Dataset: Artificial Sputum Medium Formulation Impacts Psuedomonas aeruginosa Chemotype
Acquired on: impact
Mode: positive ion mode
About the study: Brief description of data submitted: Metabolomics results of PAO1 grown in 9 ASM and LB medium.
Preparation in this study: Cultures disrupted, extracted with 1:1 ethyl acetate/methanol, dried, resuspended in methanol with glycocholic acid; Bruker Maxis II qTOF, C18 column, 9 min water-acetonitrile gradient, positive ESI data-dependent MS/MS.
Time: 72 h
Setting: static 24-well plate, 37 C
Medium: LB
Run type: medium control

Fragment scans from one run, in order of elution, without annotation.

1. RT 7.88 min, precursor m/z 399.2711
strong (>30%): 399.272
medium (5-30%): 232.082 237.117
weak (<5%): 126.963 133.076 229.921 256.304 317.907 327.249 343.132

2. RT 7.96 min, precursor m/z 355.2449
strong (>30%): 355.246
medium (5-30%): 87.978 109.066 139.035 168.049 181.158 271.917 282.281 312.298 325.185

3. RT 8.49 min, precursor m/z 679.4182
strong (>30%): 679.420
medium (5-30%): 184.073
weak (<5%): 149.061 253.146 286.172 387.194 399.178 425.214 524.212 600.473

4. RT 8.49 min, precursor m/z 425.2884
strong (>30%): 425.287
medium (5-30%): 95.089 104.993 139.074 149.029 267.123 301.144 315.119 345.238 383.187

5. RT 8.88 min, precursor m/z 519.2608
strong (>30%): 519.263
medium (5-30%): 139.074 176.065 213.113 236.126 240.847 248.114 307.153 517.357 517.398

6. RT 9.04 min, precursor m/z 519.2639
strong (>30%): 519.262
medium (5-30%): 237.111
weak (<5%): 235.097 255.123 275.067 303.265 362.185 438.217 441.075 517.357

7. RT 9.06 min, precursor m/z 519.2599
strong (>30%): 519.263
medium (5-30%): 363.174
weak (<5%): 157.101 241.180 296.086 329.154 329.274 445.361 459.340

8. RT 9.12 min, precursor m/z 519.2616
strong (>30%): 519.262
medium (5-30%): 208.141 420.235 481.263 504.433
weak (<5%): 85.102 86.098 157.087 184.073 516.827

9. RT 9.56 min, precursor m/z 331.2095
strong (>30%): 331.209
medium (5-30%): 177.028 273.109
weak (<5%): 124.938 137.102 171.104 207.143

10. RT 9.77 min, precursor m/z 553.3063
strong (>30%): 553.305
medium (5-30%): 236.130 391.283 419.237 550.625 551.631
weak (<5%): 243.159 307.114 363.173 537.519

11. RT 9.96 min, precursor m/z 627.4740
strong (>30%): 308.258 377.281 627.474
medium (5-30%): 102.056 233.191 309.264 378.281
weak (<5%): 525.899 526.901 543.907

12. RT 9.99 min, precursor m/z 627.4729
strong (>30%): 308.258 377.279 627.473
medium (5-30%): 102.055 233.190 309.261 378.283
weak (<5%): 234.192 525.892 543.902

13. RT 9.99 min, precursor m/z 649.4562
strong (>30%): 649.455
medium (5-30%): 326.344
weak (<5%): 263.125 330.240 525.898 526.895 529.897 545.912 647.462 647.498

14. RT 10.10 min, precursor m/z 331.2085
strong (>30%): 331.208
medium (5-30%): 151.119 230.109 329.195
weak (<5%): 91.055 123.080 198.183 230.162 240.262 254.232

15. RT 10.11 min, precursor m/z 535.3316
strong (>30%): 307.110 363.171 497.279
medium (5-30%): 251.047 282.282 364.176 419.233 420.237 441.215 475.296

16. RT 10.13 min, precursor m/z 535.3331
strong (>30%): 307.108 363.172 497.279
medium (5-30%): 251.047 282.280 308.113 364.176 419.234 441.217 475.300

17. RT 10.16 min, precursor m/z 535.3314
strong (>30%): 307.109 363.172 419.233 497.280
medium (5-30%): 251.047 282.278 308.112 364.176 475.298 498.282

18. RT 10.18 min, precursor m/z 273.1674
strong (>30%): 273.168
medium (5-30%): 133.100 159.069 175.066 187.076

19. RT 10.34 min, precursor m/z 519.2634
strong (>30%): 519.260
medium (5-30%): 251.049 252.049 279.122 307.110 308.113 309.115 363.173 364.179 420.251

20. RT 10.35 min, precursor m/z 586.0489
strong (>30%): 114.091 558.020 586.049
medium (5-30%): 363.172 474.294 475.991 525.890 526.896 559.029 560.034

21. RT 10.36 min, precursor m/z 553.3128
strong (>30%): 363.171
medium (5-30%): 251.049 297.262 307.111 364.176 419.237 471.357 475.299 550.639 551.634

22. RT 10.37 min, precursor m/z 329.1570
strong (>30%): 98.985 123.043 289.148 326.380 327.381
medium (5-30%): 113.060 157.044 186.222 217.123 251.196

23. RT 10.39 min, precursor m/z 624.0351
strong (>30%): 622.029
medium (5-30%): 540.007
weak (<5%): 393.971 415.972 455.989 475.992 477.989 541.009 558.018 624.036

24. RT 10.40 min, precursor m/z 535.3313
strong (>30%): 251.048 282.279 307.109 363.172 364.175 419.234 497.277
medium (5-30%): 299.303 420.244 475.300

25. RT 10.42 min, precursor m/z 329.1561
strong (>30%): 327.385
medium (5-30%): 82.075 98.983 109.063 123.040 165.093 245.959 255.119 327.250 329.160

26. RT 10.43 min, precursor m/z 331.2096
strong (>30%): 331.210
medium (5-30%): 131.072 151.110 159.081 175.112 193.103 199.108 215.047 227.085 255.126

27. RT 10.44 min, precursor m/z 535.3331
strong (>30%): 282.279 307.110 363.174
medium (5-30%): 281.296 283.281 299.307 364.173 419.238 497.280 533.384

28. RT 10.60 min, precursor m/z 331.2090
strong (>30%): 331.210
medium (5-30%): 119.084 127.110 161.136 169.088 187.229 268.261
weak (<5%): 111.118 190.165 193.051

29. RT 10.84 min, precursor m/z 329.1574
strong (>30%): 181.085 200.096 229.105 327.383
medium (5-30%): 95.047 119.087 147.048 301.121 327.253 329.159

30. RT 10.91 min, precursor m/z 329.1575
strong (>30%): 91.057 123.042 183.062 189.125 189.983 245.959 289.153 327.180 327.384 329.155
